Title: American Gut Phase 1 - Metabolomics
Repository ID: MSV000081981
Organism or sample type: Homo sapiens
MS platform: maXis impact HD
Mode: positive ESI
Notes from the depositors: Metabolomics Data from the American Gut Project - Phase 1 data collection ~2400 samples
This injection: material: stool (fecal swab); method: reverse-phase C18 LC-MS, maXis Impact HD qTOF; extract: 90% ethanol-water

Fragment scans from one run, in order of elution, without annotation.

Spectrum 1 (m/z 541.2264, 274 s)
1. 117.092,12
2. 132.076,11
3. 133.063,13
4. 133.085,17
5. 144.072,11
6. 173.077,11
7. 173.156,11
8. 177.110,35
9. 185.003,14
10. 189.046,11
11. 190.070,12
12. 215.107,10
13. 216.129,10
14. 232.131,10
15. 238.149,10
16. 241.118,13
17. 243.126,15
18. 257.170,10
19. 270.157,13
20. 280.184,15
21. 341.259,10
22. 345.166,13
23. 355.734,12
24. 361.159,10
25. 413.146,10
26. 449.201,10
27. 471.769,10
28. 472.295,10
29. 481.205,22
30. 497.332,10
31. 500.259,16
32. 502.287,10
33. 507.495,12
34. 523.273,11
35. 539.222,32
36. 541.228,100

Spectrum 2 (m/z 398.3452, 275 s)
1. 87.041,1
2. 89.059,2
3. 92.063,1
4. 117.065,2
5. 131.005,1
6. 132.977,1
7. 133.101,2
8. 138.096,2
9. 156.091,2
10. 171.140,2
11. 173.098,2
12. 189.043,1
13. 233.124,1
14. 267.942,2
15. 311.181,1
16. 327.966,1
17. 332.948,2
18. 357.840,2
19. 367.009,2
20. 367.061,1
21. 379.312,1
22. 396.144,2
23. 396.328,4
24. 398.341,100

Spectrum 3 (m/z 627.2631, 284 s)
1. 102.066,9
2. 105.067,7
3. 113.055,8
4. 122.985,7
5. 131.957,8
6. 135.115,13
7. 146.092,7
8. 157.992,8
9. 159.116,9
10. 168.107,8
11. 177.113,9
12. 177.131,10
13. 188.104,9
14. 227.133,8
15. 249.986,8
16. 271.175,7
17. 287.959,7
18. 290.937,8
19. 308.221,9
20. 325.208,9
21. 347.269,9
22. 385.247,8
23. 387.171,9
24. 445.240,8
25. 478.009,8
26. 507.228,15
27. 529.005,8
28. 529.250,8
29. 567.238,10
30. 570.703,13
31. 621.121,9
32. 624.033,100
33. 624.851,8
34. 625.046,15
35. 625.250,22
36. 627.265,74

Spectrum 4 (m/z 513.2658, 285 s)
1. 89.059,8
2. 97.061,4
3. 117.049,5
4. 129.053,5
5. 133.085,8
6. 143.107,4
7. 147.111,4
8. 159.114,4
9. 171.118,5
10. 171.132,4
11. 183.116,6
12. 204.040,5
13. 215.126,5
14. 235.171,5
15. 242.151,6
16. 243.189,5
17. 255.154,4
18. 275.112,4
19. 302.228,5
20. 309.953,6
21. 322.880,4
22. 363.153,5
23. 365.181,6
24. 383.122,6
25. 410.229,4
26. 425.102,5
27. 425.199,4
28. 445.081,4
29. 452.749,5
30. 456.294,8
31. 494.294,6
32. 511.191,5
33. 511.233,5
34. 511.284,7
35. 511.317,6
36. 513.268,100

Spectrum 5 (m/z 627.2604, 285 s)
1. 80.055,8
2. 89.057,14
3. 133.082,6
4. 135.118,10
5. 155.084,7
6. 165.074,7
7. 200.129,5
8. 204.995,6
9. 215.126,8
10. 227.163,6
11. 228.919,7
12. 241.176,9
13. 244.146,5
14. 245.147,5
15. 267.136,6
16. 290.921,9
17. 327.161,12
18. 349.970,7
19. 377.221,7
20. 439.268,6
21. 447.178,6
22. 447.208,6
23. 451.256,6
24. 478.981,8
25. 507.216,6
26. 515.318,8
27. 541.956,6
28. 542.010,12
29. 560.011,6
30. 567.242,11
31. 579.858,6
32. 610.100,6
33. 624.037,100
34. 625.040,19
35. 625.237,7
36. 627.263,46

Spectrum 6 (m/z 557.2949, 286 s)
1. 103.076,5
2. 133.086,6
3. 144.912,2
4. 177.110,4
5. 185.025,3
6. 189.063,3
7. 189.126,2
8. 205.145,3
9. 212.090,3
10. 221.153,3
11. 243.150,3
12. 247.160,3
13. 255.162,3
14. 265.163,3
15. 283.142,3
16. 289.068,3
17. 303.111,3
18. 321.070,2
19. 323.184,2
20. 332.202,3
21. 365.114,2
22. 371.232,4
23. 375.171,4
24. 386.272,3
25. 475.290,3
26. 481.253,2
27. 495.272,3
28. 512.239,3
29. 536.940,3
30. 542.318,3
31. 546.565,3
32. 554.313,2
33. 555.181,4
34. 555.241,3
35. 555.794,3
36. 557.295,100

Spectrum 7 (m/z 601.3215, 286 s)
1. 81.067,3
2. 89.062,3
3. 90.063,3
4. 107.085,3
5. 117.085,3
6. 128.984,2
7. 171.109,2
8. 177.090,2
9. 177.112,4
10. 195.124,4
11. 197.008,3
12. 209.115,3
13. 242.278,2
14. 276.169,4
15. 289.206,3
16. 313.249,3
17. 318.171,3
18. 468.193,3
19. 479.219,3
20. 483.256,3
21. 502.305,2
22. 502.978,2
23. 509.258,2
24. 514.344,3
25. 518.778,2
26. 522.344,3
27. 525.300,3
28. 539.242,3
29. 541.633,3
30. 545.681,3
31. 569.823,3
32. 598.818,3
33. 598.902,4
34. 599.261,17
35. 599.355,3
36. 601.324,100

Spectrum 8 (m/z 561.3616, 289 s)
1. 91.051,3
2. 119.085,3
3. 133.085,3
4. 142.937,3
5. 158.113,5
6. 161.135,3
7. 173.132,4
8. 175.093,4
9. 175.132,3
10. 177.107,4
11. 197.010,5
12. 203.145,7
13. 207.141,5
14. 215.174,4
15. 221.145,5
16. 232.129,5
17. 239.161,4
18. 243.222,4
19. 245.099,3
20. 245.150,9
21. 250.125,4
22. 263.163,3
23. 277.094,4
24. 277.156,3
25. 326.147,4
26. 337.234,4
27. 373.706,4
28. 389.157,4
29. 402.194,3
30. 440.472,3
31. 469.717,3
32. 502.224,3
33. 542.653,4
34. 558.415,4
35. 559.308,11
36. 561.361,100

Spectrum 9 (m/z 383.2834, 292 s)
1. 171.138,100
2. 172.139,12
3. 365.254,10
4. 366.259,2

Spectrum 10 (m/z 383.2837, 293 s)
1. 147.115,2
2. 171.138,100
3. 172.140,14
4. 365.253,8

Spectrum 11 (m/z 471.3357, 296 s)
1. 89.059,3
2. 133.085,4
3. 171.138,100
4. 172.141,12
5. 453.306,15
6. 454.309,4
7. 471.334,3

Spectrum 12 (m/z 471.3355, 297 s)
1. 89.059,3
2. 133.085,3
3. 171.138,100
4. 172.141,13
5. 453.306,19
6. 454.310,6
7. 471.334,5

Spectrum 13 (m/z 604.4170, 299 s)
1. 89.058,6
2. 133.085,6
3. 171.138,100
4. 172.141,11
5. 177.112,3
6. 463.252,3
7. 585.386,17
8. 586.387,4
9. 602.411,50
10. 604.414,3

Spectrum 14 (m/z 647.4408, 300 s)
1. 89.059,6
2. 133.086,7
3. 171.138,100
4. 172.141,12
5. 177.112,2
6. 629.411,12
7. 630.414,4
8. 647.442,25

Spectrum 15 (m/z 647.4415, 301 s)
1. 89.059,7
2. 133.085,6
3. 171.138,100
4. 172.141,10
5. 177.112,3
6. 507.278,2
7. 629.410,19
8. 630.415,7
9. 647.443,27

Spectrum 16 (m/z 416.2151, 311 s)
1. 119.085,100
2. 120.088,11
3. 129.055,2
4. 135.079,15
5. 136.086,3
6. 281.138,3

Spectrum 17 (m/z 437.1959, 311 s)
1. 106.079,6
2. 113.096,4
3. 124.111,6
4. 169.049,6
5. 169.105,4
6. 169.160,8
7. 211.112,4
8. 222.975,7
9. 225.043,4
10. 239.153,6
11. 242.975,5
12. 247.169,4
13. 262.998,5
14. 267.090,6
15. 279.004,4
16. 287.160,4
17. 301.026,4
18. 351.089,6
19. 353.099,9
20. 356.125,5
21. 357.139,6
22. 370.143,5
23. 371.065,4
24. 371.132,5
25. 373.259,5
26. 377.221,6
27. 407.112,5
28. 407.165,7
29. 413.118,5
30. 416.750,4
31. 425.112,4
32. 430.132,11
33. 430.177,6
34. 435.223,5
35. 437.197,100

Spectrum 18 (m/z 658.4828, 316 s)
1. 89.057,5
2. 117.090,100
3. 119.092,4
4. 131.071,7
5. 149.130,7
6. 168.100,5
7. 175.132,87
8. 176.135,8
9. 178.112,5
10. 221.138,12
11. 223.089,4
12. 233.172,24
13. 234.152,7
14. 234.178,7
15. 253.213,6
16. 276.165,6
17. 291.213,18
18. 291.249,7
19. 292.217,6
20. 293.225,5
21. 335.163,7
22. 349.255,5
23. 354.172,5
24. 357.146,6
25. 407.304,10
26. 437.186,4
27. 535.295,6
28. 604.850,5
29. 646.270,5
30. 650.358,6
31. 655.278,11
32. 655.314,12
33. 655.358,8
34. 656.329,5
35. 656.416,6
36. 658.490,7

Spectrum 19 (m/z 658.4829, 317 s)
1. 87.042,9
2. 89.057,7
3. 95.087,7
4. 100.085,7
5. 101.095,11
6. 111.068,7
7. 115.075,11
8. 117.067,7
9. 117.091,89
10. 118.092,5
11. 133.085,23
12. 145.105,7
13. 175.132,100
14. 176.135,13
15. 177.110,8
16. 217.131,5
17. 225.738,6
18. 233.173,29
19. 234.177,15
20. 291.223,12
21. 309.224,6
22. 325.672,6
23. 349.182,5
24. 349.262,8
25. 367.283,6
26. 387.173,8
27. 407.295,6
28. 408.302,6
29. 417.254,7
30. 512.279,6
31. 541.963,5
32. 596.328,5
33. 655.279,7
34. 655.341,10
35. 656.374,6
36. 658.479,10

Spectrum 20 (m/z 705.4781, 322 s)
1. 131.084,3
2. 135.118,10
3. 149.100,2
4. 149.131,3
5. 153.089,2
6. 161.134,4
7. 163.151,5
8. 169.101,2
9. 171.142,2
10. 195.133,2
11. 197.133,2
12. 199.147,3
13. 201.167,2
14. 211.149,6
15. 215.178,7
16. 227.171,2
17. 243.212,3
18. 247.169,2
19. 248.172,3
20. 249.189,3
21. 258.240,2
22. 273.190,2
23. 275.205,3
24. 276.200,3
25. 287.203,2
26. 321.257,5
27. 339.267,6
28. 343.221,2
29. 357.278,100
30. 358.282,22
31. 359.286,5
32. 375.288,8
33. 376.292,3
34. 703.343,3
35. 703.424,5

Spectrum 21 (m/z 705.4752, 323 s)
1. 119.083,3
2. 135.117,4
3. 163.146,3
4. 171.138,2
5. 175.147,4
6. 189.164,3
7. 195.137,3
8. 201.163,2
9. 207.137,2
10. 215.178,2
11. 221.153,5
12. 225.167,3
13. 235.170,4
14. 247.170,3
15. 261.184,2
16. 275.203,3
17. 337.252,4
18. 338.247,3
19. 339.264,5
20. 355.263,8
21. 356.260,3
22. 357.279,100
23. 358.283,26
24. 359.287,3
25. 373.274,13
26. 375.284,7

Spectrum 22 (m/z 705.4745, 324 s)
1. 133.098,7
2. 135.115,4
3. 143.084,4
4. 145.100,3
5. 163.151,4
6. 171.115,5
7. 173.137,4
8. 175.145,4
9. 185.136,5
10. 189.162,5
11. 203.181,5
12. 211.144,9
13. 213.164,5
14. 215.180,6
15. 225.163,14
16. 226.164,3
17. 229.195,4
18. 247.170,5
19. 261.184,5
20. 267.209,6
21. 285.181,5
22. 285.225,3
23. 321.265,3
24. 337.256,19
25. 338.257,3
26. 339.271,5
27. 346.207,4
28. 355.265,71
29. 356.267,22
30. 357.280,100
31. 358.281,27
32. 359.284,7
33. 373.272,62
34. 374.273,15
35. 375.292,15
36. 645.313,7

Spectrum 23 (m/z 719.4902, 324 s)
1. 121.101,3
2. 135.116,4
3. 147.116,4
4. 149.135,3
5. 161.136,7
6. 167.104,4
7. 171.118,6
8. 171.136,4
9. 175.149,4
10. 177.161,3
11. 197.131,3
12. 201.164,4
13. 203.140,3
14. 203.177,3
15. 213.161,4
16. 215.175,6
17. 221.150,4
18. 225.164,8
19. 243.177,4
20. 247.173,4
21. 261.184,4
22. 275.198,4
23. 279.218,3
24. 285.187,4
25. 285.223,5
26. 337.254,21
27. 338.258,7
28. 339.267,6
29. 355.264,52
30. 356.268,18
31. 357.279,100
32. 358.285,18
33. 359.285,5
34. 373.274,53
35. 374.277,11
36. 375.284,6

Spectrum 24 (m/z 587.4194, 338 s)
1. 89.059,6
2. 133.085,6
3. 177.112,3
4. 199.169,100
5. 200.173,13
6. 419.226,2
7. 569.389,14
8. 570.390,4
9. 587.419,11

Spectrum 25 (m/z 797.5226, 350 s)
1. 89.060,4
2. 171.138,9
3. 215.132,4
4. 221.137,2
5. 674.351,2
6. 793.439,4
7. 793.571,3
8. 794.564,2
9. 795.444,6
10. 795.544,100
11. 797.524,74

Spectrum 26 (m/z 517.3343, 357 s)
1. 89.058,8
2. 93.066,5
3. 121.101,4
4. 122.039,5
5. 123.117,6
6. 133.086,9
7. 149.113,5
8. 154.135,4
9. 159.081,4
10. 161.131,5
11. 165.089,6
12. 187.019,4
13. 189.041,4
14. 203.175,5
15. 258.243,8
16. 259.243,7
17. 275.208,4
18. 291.038,4
19. 322.251,4
20. 336.225,5
21. 403.192,4
22. 413.142,4
23. 441.279,10
24. 442.279,5
25. 447.160,4
26. 449.164,9
27. 454.173,10
28. 455.163,4
29. 455.269,6
30. 468.797,4
31. 472.172,4
32. 495.258,5
33. 514.316,4
34. 515.321,4
35. 515.355,7
36. 517.334,100

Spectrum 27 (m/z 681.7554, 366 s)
1. 85.100,14
2. 89.061,81
3. 102.066,19
4. 117.090,14
5. 121.064,21
6. 127.148,12
7. 131.072,14
8. 133.085,100
9. 161.113,11
10. 165.090,16
11. 166.090,14
12. 168.109,13
13. 177.113,52
14. 221.139,30
15. 227.195,14
16. 243.152,13
17. 247.207,20
18. 265.158,15
19. 287.148,14
20. 291.234,18
21. 297.244,12
22. 314.171,12
23. 363.177,14
24. 407.198,13
25. 443.283,11
26. 451.226,24
27. 495.261,13
28. 539.290,12
29. 674.766,21
30. 678.391,12
31. 678.475,13
32. 679.437,37
33. 680.100,27
34. 681.748,75

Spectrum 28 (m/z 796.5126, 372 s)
1. 89.059,2
2. 133.085,2
3. 177.112,2
4. 227.201,2
5. 228.204,1
6. 595.331,3
7. 792.562,2
8. 793.477,8
9. 793.979,7
10. 794.481,4
11. 794.986,1
12. 796.512,100

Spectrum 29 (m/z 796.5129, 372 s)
1. 89.059,1
2. 133.085,1
3. 227.201,2
4. 595.329,2
5. 792.558,2
6. 793.476,4
7. 793.982,3
8. 794.478,2
9. 796.513,100

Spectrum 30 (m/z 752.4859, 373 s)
1. 133.086,2
2. 227.202,2
3. 551.303,3
4. 749.952,2
5. 752.486,100

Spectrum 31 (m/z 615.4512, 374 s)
1. 89.059,7
2. 133.086,10
3. 177.111,5
4. 221.138,3
5. 227.201,100
6. 228.204,16
7. 419.224,2
8. 597.423,17
9. 598.424,6
10. 615.451,18

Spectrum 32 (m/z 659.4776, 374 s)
1. 89.059,6
2. 133.085,8
3. 177.111,3
4. 227.201,100
5. 228.204,15
6. 463.252,3
7. 641.447,9
8. 642.451,3
9. 659.478,15

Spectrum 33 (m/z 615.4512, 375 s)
1. 89.059,6
2. 133.086,8
3. 177.111,3
4. 227.200,100
5. 228.204,17
6. 229.206,2
7. 597.421,16
8. 598.424,5
9. 615.451,18

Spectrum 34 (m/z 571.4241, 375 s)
1. 89.059,4
2. 133.085,5
3. 177.112,3
4. 227.201,100
5. 228.204,16
6. 553.396,14
7. 554.399,4
8. 571.425,8

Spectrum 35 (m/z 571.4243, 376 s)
1. 89.059,4
2. 133.086,5
3. 177.113,2
4. 227.201,100
5. 228.204,17
6. 553.395,12
7. 554.399,4
8. 571.426,8

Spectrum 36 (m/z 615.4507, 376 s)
1. 89.059,5
2. 133.086,6
3. 177.112,3
4. 227.200,100
5. 228.203,20
6. 553.395,3
7. 597.422,10
8. 598.427,4
9. 615.450,11

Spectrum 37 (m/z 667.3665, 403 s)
1. 89.058,2
2. 107.087,1
3. 109.102,1
4. 123.115,2
5. 133.099,4
6. 161.130,1
7. 165.168,2
8. 189.163,2
9. 203.183,1
10. 221.140,4
11. 285.263,3
12. 307.263,4
13. 325.274,3
14. 345.276,2
15. 427.281,7
16. 428.288,2
17. 431.312,1
18. 485.317,2
19. 487.307,9
20. 488.301,3
21. 545.348,3
22. 547.321,8
23. 548.330,5
24. 605.363,6
25. 606.345,2
26. 607.349,21
27. 608.350,5
28. 609.361,1
29. 663.434,2
30. 663.470,2
31. 664.371,1
32. 664.428,2
33. 664.466,4
34. 665.386,19
35. 665.473,2
36. 667.366,100

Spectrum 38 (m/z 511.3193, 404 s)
1. 80.055,2
2. 87.043,2
3. 89.058,15
4. 102.066,2
5. 117.091,3
6. 133.086,18
7. 134.090,3
8. 144.077,2
9. 166.090,3
10. 171.011,2
11. 175.131,2
12. 177.111,8
13. 210.115,3
14. 221.140,3
15. 227.199,67
16. 228.207,10
17. 232.130,6
18. 233.173,2
19. 243.153,2
20. 255.163,2
21. 255.232,83
22. 256.235,12
23. 257.236,2
24. 315.214,2
25. 327.197,3
26. 465.340,4
27. 493.339,2
28. 500.325,3
29. 500.842,2
30. 501.333,2
31. 508.303,3
32. 508.851,2
33. 509.301,3
34. 509.345,3
35. 511.318,100

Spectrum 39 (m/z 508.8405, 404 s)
1. 85.099,2
2. 89.060,13
3. 133.085,17
4. 144.075,2
5. 177.111,9
6. 188.104,2
7. 211.205,5
8. 227.200,72
9. 228.204,21
10. 255.231,100
11. 256.236,18
12. 267.180,3
13. 278.100,2
14. 465.328,3
15. 482.848,2
16. 500.326,3
17. 500.833,2
18. 506.304,3
19. 507.292,13
20. 508.838,4

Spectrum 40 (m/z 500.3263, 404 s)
1. 83.085,3
2. 85.096,3
3. 89.059,9
4. 91.054,2
5. 95.086,3
6. 117.090,8
7. 123.117,3
8. 124.078,3
9. 133.085,13
10. 144.075,4
11. 175.128,4
12. 177.110,8
13. 188.105,5
14. 204.156,3
15. 232.131,3
16. 233.189,3
17. 255.232,100
18. 256.236,13
19. 259.239,7
20. 276.161,2
21. 287.183,2
22. 293.199,6
23. 307.258,2
24. 319.258,5
25. 379.287,4
26. 387.309,3
27. 441.254,2
28. 463.256,3
29. 465.262,2
30. 497.298,7
31. 497.345,55
32. 498.298,5
33. 498.349,26
34. 500.333,4
